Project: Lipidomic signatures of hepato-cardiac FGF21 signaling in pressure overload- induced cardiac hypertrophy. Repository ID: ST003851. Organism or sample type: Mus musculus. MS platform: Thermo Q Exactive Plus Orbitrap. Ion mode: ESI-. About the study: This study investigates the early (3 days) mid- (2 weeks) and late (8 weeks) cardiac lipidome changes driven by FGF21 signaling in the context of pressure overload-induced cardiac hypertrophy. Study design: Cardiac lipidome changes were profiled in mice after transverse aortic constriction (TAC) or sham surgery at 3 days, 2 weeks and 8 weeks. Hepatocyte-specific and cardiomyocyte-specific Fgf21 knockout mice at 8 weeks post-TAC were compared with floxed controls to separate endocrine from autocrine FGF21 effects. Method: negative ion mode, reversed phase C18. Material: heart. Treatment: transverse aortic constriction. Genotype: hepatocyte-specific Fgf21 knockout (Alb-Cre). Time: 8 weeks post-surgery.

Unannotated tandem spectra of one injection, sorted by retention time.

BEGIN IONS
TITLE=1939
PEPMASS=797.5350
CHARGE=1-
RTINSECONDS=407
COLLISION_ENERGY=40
78.958 26
160.805 15
199.798 13
283.264 61
303.232 100
384.752 18
508.558 18
526.208 18
797.540 82
END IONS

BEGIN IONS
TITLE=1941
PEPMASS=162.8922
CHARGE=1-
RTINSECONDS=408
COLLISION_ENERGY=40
68.994 1
91.017 1
92.994 8
94.993 1
114.999 1
116.920 1
118.991 2
142.992 4
145.889 7
162.893 100
END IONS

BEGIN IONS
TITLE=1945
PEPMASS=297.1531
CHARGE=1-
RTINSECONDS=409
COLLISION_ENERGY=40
62.962 3
68.994 2
82.973 1
128.995 1
133.118 2
140.994 2
170.003 2
180.991 2
183.011 50
184.019 3
197.027 6
216.010 3
216.992 2
228.990 3
256.983 3
257.007 1
276.988 2
297.153 100
END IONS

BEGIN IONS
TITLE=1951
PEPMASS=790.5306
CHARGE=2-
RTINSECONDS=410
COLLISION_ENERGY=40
140.011 11
196.038 6
248.860 4
255.234 7
279.233 23
281.248 33
282.252 31
283.249 14
284.245 10
305.248 4
327.232 23
328.236 32
329.242 12
331.265 36
459.607 4
474.342 5
695.058 5
790.536 100
953.659 6
1256.702 5
END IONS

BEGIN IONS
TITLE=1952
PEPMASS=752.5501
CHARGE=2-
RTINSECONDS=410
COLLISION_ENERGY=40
123.026 3
158.026 8
219.167 3
255.233 43
281.249 77
359.697 3
421.836 4
424.223 3
450.039 3
752.552 100
1252.402 4
END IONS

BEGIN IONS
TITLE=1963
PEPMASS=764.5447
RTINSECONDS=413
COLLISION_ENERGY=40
59.012 3
61.986 2
78.958 25
122.000 3
140.011 10
196.037 6
241.218 16
255.233 73
281.248 16
285.259 3
303.233 28
329.249 100
452.280 8
478.296 2
704.526 7
END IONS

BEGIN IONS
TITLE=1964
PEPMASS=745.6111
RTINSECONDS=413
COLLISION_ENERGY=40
69.990 84
241.876 100
419.056 100
638.706 90
END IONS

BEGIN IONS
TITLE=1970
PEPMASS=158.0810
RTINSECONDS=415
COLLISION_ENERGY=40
58.028 28
98.060 5
99.924 3
100.932 3
114.091 8
115.919 100
116.070 30
116.927 4
140.070 7
141.889 4
158.081 11
END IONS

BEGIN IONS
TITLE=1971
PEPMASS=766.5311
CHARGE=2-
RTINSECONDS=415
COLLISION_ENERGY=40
140.011 9
196.038 5
241.218 7
242.222 7
255.233 39
256.236 33
257.241 9
260.248 3
281.249 13
282.253 14
283.256 4
303.233 28
304.236 24
305.239 10
329.249 25
330.252 39
331.255 21
453.280 4
454.286 3
479.296 3
706.531 16
766.532 100
END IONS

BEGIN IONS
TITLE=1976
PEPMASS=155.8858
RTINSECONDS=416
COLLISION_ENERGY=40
58.028 5
59.012 1
69.033 1
79.064 1
84.044 5
85.028 2
96.044 1
112.077 1
113.925 2
139.891 11
155.886 100
END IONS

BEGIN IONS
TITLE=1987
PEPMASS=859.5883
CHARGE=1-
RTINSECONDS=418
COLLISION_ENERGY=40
99.924 2
115.919 100
116.927 4
158.975 27
END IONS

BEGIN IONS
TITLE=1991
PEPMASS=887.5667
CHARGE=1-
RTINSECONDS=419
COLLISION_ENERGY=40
78.957 54
96.968 15
115.920 6
133.903 7
142.829 5
152.995 19
198.235 6
223.002 7
241.014 19
283.264 35
305.250 29
342.836 5
613.975 7
764.048 7
865.343 7
887.567 100
END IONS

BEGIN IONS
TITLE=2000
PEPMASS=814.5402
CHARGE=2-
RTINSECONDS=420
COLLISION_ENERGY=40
134.068 12
148.366 10
158.390 11
189.162 11
196.037 11
271.072 11
279.231 15
283.241 15
307.264 74
327.234 100
421.788 13
504.312 13
609.630 14
814.552 67
END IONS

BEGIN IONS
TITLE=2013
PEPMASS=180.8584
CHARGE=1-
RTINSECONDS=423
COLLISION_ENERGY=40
68.994 3
79.956 4
92.993 5
94.993 1
104.994 2
108.990 2
118.108 1
132.990 3
136.982 7
140.995 3
160.985 2
161.001 3
163.887 13
164.894 7
180.858 100
END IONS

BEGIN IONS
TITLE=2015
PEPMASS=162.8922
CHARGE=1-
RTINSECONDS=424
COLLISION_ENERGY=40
65.001 1
68.994 1
91.017 1
92.994 8
94.993 1
116.919 2
118.992 1
119.049 1
121.040 1
142.991 4
145.889 6
162.893 100
END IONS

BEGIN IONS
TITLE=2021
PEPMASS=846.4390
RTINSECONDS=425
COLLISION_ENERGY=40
61.987 10
78.958 100
99.924 27
114.948 8
115.920 20
141.959 8
177.912 5
179.891 29
180.899 9
196.894 45
219.924 10
239.238 26
375.232 17
393.241 5
459.158 5
502.202 29
507.114 5
520.214 8
703.155 5
786.392 18
828.422 16
846.438 30
END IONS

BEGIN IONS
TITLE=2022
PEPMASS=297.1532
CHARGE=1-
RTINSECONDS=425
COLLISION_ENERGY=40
62.962 3
79.955 2
170.003 1
171.003 1
183.011 54
184.019 4
197.027 5
216.009 2
228.989 3
237.000 1
238.831 1
256.983 2
276.990 1
297.153 100
END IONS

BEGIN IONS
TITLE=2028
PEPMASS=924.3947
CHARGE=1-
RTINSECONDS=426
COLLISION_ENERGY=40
78.958 67
107.844 5
115.919 17
146.897 14
162.892 36
171.892 7
177.880 7
225.857 9
241.860 8
242.860 44
257.847 7
267.892 7
328.959 6
564.164 14
892.406 100
END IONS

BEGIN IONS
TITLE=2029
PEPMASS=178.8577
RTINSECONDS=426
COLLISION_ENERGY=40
68.994 1
90.997 2
92.994 4
116.920 1
130.991 2
134.987 2
159.004 1
161.885 24
162.893 11
178.858 100
END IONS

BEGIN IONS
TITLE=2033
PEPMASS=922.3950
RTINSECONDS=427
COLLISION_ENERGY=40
64.954 4
78.958 58
90.990 4
143.888 6
159.893 10
160.892 22
185.924 7
223.855 8
239.237 5
239.861 18
240.859 37
265.888 5
375.234 8
411.277 4
471.124 6
544.316 5
562.161 18
611.070 5
890.407 100
END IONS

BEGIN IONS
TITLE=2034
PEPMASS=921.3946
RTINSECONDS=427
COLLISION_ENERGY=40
64.004 4
78.958 69
96.928 4
140.146 4
143.898 11
147.085 5
158.892 6
159.893 34
168.894 5
174.880 8
184.926 5
222.858 10
229.962 8
238.860 15
239.239 7
239.861 43
248.093 5
254.849 9
270.821 4
375.228 6
561.162 12
889.405 100
END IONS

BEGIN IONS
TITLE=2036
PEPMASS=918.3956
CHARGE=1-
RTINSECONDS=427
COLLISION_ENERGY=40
78.957 52
139.891 7
156.894 33
171.881 5
187.177 7
219.859 10
229.992 6
236.861 59
239.238 7
251.849 7
313.837 6
415.753 6
439.979 6
472.029 6
473.502 6
515.115 8
558.163 14
731.103 6
886.408 100
END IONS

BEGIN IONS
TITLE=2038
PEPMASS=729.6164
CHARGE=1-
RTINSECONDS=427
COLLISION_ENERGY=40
62.021 70
116.895 81
219.193 86
220.018 84
340.678 96
347.786 85
538.326 83
542.857 100
END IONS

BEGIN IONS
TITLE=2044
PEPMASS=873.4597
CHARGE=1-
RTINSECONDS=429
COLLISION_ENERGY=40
61.094 7
78.958 68
96.969 10
99.924 11
115.919 35
116.927 26
116.935 8
172.954 9
179.891 25
180.899 18
196.895 36
236.927 11
283.267 13
578.279 9
652.013 9
663.271 11
873.461 100
END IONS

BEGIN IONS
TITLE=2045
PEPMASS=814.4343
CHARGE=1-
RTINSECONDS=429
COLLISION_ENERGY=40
78.958 100
99.924 25
141.958 19
176.781 14
179.892 18
196.894 35
199.218 12
255.235 26
279.234 32
283.243 19
327.234 59
384.179 14
499.723 16
746.515 40
754.391 17
814.431 58
END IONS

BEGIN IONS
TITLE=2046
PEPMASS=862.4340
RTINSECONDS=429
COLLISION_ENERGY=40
78.957 100
99.924 15
115.919 18
116.927 31
163.896 6
178.885 6
179.891 36
180.899 18
196.895 43
219.923 8
239.238 8
262.966 7
276.956 6
283.243 16
327.233 48
372.304 7
492.344 12
502.204 83
520.214 9
532.016 6
802.575 46
830.449 6
END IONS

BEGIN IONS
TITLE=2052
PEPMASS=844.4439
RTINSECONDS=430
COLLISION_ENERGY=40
78.958 100
85.001 9
96.958 11
97.930 25
113.925 19
115.919 58
116.920 11
139.964 11
158.975 15
177.897 25
177.955 9
178.905 18
194.900 40
239.238 17
375.230 12
498.197 10
500.208 34
766.767 10
784.393 16
826.439 17
844.435 17
END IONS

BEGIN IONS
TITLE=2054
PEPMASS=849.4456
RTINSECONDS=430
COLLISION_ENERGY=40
78.957 100
99.924 11
179.891 11
196.895 13
197.896 11
297.282 14
298.283 13
503.204 14
505.211 9
727.129 9
789.405 19
849.439 25
END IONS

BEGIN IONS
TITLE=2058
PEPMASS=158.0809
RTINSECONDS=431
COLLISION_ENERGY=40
58.028 18
98.060 4
99.924 4
100.932 3
114.091 6
115.919 100
116.070 23
116.927 4
140.070 5
141.889 3
158.081 8
END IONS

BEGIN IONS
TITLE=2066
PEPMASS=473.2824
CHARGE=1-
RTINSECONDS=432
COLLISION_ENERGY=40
54.978 3
205.159 17
258.869 3
329.236 3
351.367 3
351.413 3
371.299 3
388.667 3
457.254 12
473.282 100
END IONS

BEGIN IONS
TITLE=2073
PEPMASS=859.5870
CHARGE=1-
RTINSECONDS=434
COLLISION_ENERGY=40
100.932 3
115.919 100
116.927 4
158.975 24
END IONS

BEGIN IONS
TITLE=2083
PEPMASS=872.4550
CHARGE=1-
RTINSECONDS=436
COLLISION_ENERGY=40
78.958 100
99.924 33
105.906 8
112.138 6
115.919 24
141.959 9
145.093 7
161.996 7
172.016 7
179.891 27
180.899 9
196.894 49
263.274 9
365.086 8
528.219 27
559.625 7
599.402 7
812.413 17
839.087 8
854.439 9
872.448 26
END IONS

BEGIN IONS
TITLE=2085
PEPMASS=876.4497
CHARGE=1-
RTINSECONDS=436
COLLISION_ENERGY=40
78.958 100
99.924 28
115.919 45
179.892 33
196.894 29
269.249 25
532.219 12
787.939 15
816.399 20
858.439 13
876.452 37
END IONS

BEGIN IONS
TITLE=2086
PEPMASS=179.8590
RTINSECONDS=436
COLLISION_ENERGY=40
55.291 1
58.613 1
69.046 1
70.516 2
114.671 1
179.858 100
END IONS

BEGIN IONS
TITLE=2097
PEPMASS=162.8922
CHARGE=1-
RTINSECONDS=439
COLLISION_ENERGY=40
61.987 1
68.994 2
79.956 1
91.018 1
92.994 9
94.992 1
116.920 4
116.927 1
118.991 2
119.049 1
142.992 3
145.889 6
162.893 100
END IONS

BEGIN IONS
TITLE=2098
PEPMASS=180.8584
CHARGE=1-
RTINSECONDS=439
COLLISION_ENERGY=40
68.994 2
79.956 2
92.992 2
94.992 1
132.990 1
136.983 2
139.074 1
140.995 1
160.985 1
161.001 1
163.887 5
164.895 2
180.858 100
END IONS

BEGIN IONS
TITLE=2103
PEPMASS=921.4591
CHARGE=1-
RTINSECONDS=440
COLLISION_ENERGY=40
78.957 100
138.989 5
139.907 8
155.902 9
187.892 7
247.196 4
252.956 7
270.965 5
318.001 5
363.178 5
391.844 5
462.297 8
519.214 10
521.236 12
535.213 8
537.230 17
565.222 39
829.444 17
889.406 6
END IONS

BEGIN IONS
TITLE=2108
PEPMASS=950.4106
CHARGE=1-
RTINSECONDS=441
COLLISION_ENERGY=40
78.957 57
83.097 8
115.919 26
146.897 14
162.892 27
205.074 8
225.858 8
241.861 16
242.859 47
257.848 15
373.972 7
547.135 9
586.266 9
590.178 19
918.424 100
END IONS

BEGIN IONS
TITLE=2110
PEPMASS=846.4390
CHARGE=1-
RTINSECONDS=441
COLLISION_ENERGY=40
78.954 18
78.957 100
98.966 17
99.924 20
115.920 30
196.895 63
239.239 33
385.093 17
502.205 35
505.846 20
645.695 19
846.433 23
END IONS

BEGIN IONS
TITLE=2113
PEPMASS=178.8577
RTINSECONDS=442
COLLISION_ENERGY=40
70.955 1
86.871 1
90.997 2
92.994 3
116.919 1
128.861 1
130.992 2
134.986 1
138.999 2
159.005 1
161.885 20
162.893 8
178.858 100
END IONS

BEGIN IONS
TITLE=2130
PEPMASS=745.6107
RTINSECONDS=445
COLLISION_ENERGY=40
72.121 32
76.618 30
96.504 100
108.011 29
108.814 30
109.094 28
203.522 31
699.609 66
END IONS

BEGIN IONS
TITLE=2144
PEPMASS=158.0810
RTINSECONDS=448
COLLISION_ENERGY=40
58.028 21
98.060 3
99.924 2
100.932 2
114.091 7
115.919 100
116.070 28
116.927 4
140.070 6
141.889 4
142.890 2
158.081 11
END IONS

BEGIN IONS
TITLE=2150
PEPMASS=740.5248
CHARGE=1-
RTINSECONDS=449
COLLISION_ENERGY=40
77.070 4
78.958 12
185.908 4
200.191 5
262.881 4
268.960 4
279.233 100
281.249 41
413.085 4
452.714 4
481.875 5
500.863 4
630.774 5
740.527 14
END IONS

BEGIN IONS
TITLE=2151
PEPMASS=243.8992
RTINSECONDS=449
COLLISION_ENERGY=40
61.987 96
99.924 14
100.924 9
115.919 19
119.922 2
151.912 3
158.892 6
158.974 2
159.893 100
161.893 4
197.906 19
199.850 4
200.851 23
243.900 19
END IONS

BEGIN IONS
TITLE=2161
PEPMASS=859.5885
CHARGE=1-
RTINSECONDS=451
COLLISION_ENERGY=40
115.919 100
116.927 4
158.975 30
END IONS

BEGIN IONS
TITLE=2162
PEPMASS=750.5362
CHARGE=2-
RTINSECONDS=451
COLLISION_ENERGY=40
112.513 3
115.920 4
140.011 4
148.742 3
162.137 3
169.071 3
200.906 3
283.245 10
284.247 12
285.249 4
303.234 4
327.233 24
328.237 32
329.240 18
421.295 4
438.298 5
439.306 11
440.307 8
691.013 3
750.538 100
END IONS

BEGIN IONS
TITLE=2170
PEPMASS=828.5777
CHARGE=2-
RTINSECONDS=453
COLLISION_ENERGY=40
126.572 2
168.042 5
255.233 21
277.218 18
279.233 30
281.248 33
283.263 8
303.233 3
305.249 33
307.786 3
311.118 3
342.932 3
436.960 3
768.557 100
768.697 5
END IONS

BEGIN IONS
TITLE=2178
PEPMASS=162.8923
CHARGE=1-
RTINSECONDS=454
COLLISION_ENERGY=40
61.987 1
68.994 1
91.018 1
92.994 8
94.993 1
116.920 2
118.991 2
119.013 1
142.992 4
145.890 5
162.893 100
END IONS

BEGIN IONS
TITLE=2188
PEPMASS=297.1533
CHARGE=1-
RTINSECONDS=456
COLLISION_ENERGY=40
62.963 3
79.956 2
116.994 1
140.995 1
150.944 1
170.003 2
183.011 44
184.019 2
197.027 5
216.010 2
216.993 1
228.988 3
256.983 3
276.989 2
277.015 1
281.151 1
297.153 100
END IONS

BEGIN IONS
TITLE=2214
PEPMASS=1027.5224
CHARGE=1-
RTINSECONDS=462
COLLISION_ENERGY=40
73.025 10
90.922 35
90.932 100
91.930 91
93.946 29
107.925 18
136.115 10
146.923 11
147.920 10
149.936 72
181.859 11
192.928 19
193.926 61
302.855 9
399.192 10
683.426 12
END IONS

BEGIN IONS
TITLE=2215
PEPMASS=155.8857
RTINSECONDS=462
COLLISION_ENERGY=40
58.028 2
71.017 1
84.044 2
108.007 1
113.925 1
139.891 8
145.909 1
155.886 100
END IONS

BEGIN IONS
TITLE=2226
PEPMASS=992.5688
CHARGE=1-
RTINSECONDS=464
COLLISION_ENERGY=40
99.924 3
115.919 100
158.975 26
END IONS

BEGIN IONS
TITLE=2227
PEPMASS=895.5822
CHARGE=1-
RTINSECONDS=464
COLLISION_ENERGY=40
77.889 78
121.846 93
193.177 77
418.116 100
END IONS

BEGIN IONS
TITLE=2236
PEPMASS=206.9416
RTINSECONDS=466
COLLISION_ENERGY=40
68.994 2
75.002 5
92.994 4
116.994 5
118.992 9
138.999 2
148.899 4
162.982 11
164.895 100
166.992 6
174.860 4
186.999 5
206.942 13
END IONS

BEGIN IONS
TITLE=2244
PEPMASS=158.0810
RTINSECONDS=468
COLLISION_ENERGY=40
58.028 19
98.060 3
99.925 2
100.932 2
112.075 2
113.925 2
114.091 4
115.919 100
116.070 23
116.927 3
140.071 6
141.889 7
142.890 4
158.081 11
END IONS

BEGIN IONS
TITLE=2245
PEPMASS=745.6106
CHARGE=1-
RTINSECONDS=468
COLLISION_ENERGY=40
178.050 65
333.687 64
595.503 80
699.596 100
END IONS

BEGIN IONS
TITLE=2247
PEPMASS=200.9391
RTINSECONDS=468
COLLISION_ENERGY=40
116.994 3
130.050 5
132.990 2
142.897 3
152.995 3
158.892 100
159.893 2
161.002 3
180.991 5
200.939 14
END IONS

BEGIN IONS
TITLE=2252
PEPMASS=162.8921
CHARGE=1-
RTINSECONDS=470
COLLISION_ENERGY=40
91.018 1
92.994 5
118.991 1
119.049 1
135.044 1
142.992 3
145.889 7
162.893 100
END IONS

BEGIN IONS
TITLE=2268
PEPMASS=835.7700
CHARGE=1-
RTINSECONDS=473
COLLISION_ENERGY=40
65.059 10
78.957 15
114.943 10
156.936 11
281.248 100
282.251 23
390.026 11
446.477 11
738.110 11
775.755 64
829.316 13
END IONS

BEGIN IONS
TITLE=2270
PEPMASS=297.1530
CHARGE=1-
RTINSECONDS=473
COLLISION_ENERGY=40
59.012 2
62.963 4
183.011 45
184.019 3
197.027 6
216.008 2
228.989 3
236.999 2
256.984 4
267.289 2
276.987 4
297.153 100
END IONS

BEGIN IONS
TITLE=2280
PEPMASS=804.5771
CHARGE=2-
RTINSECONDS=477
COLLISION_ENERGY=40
168.042 4
255.207 3
255.233 48
281.248 100
390.562 2
480.309 3
744.557 92
1307.729 2
END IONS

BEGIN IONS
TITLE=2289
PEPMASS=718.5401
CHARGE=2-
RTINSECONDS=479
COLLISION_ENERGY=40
168.042 2
255.233 100
480.310 2
718.541 26
END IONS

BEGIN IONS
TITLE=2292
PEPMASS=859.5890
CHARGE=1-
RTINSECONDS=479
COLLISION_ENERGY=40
66.980 2
73.056 2
92.955 2
99.924 3
115.919 100
116.927 3
158.975 25
714.142 2
END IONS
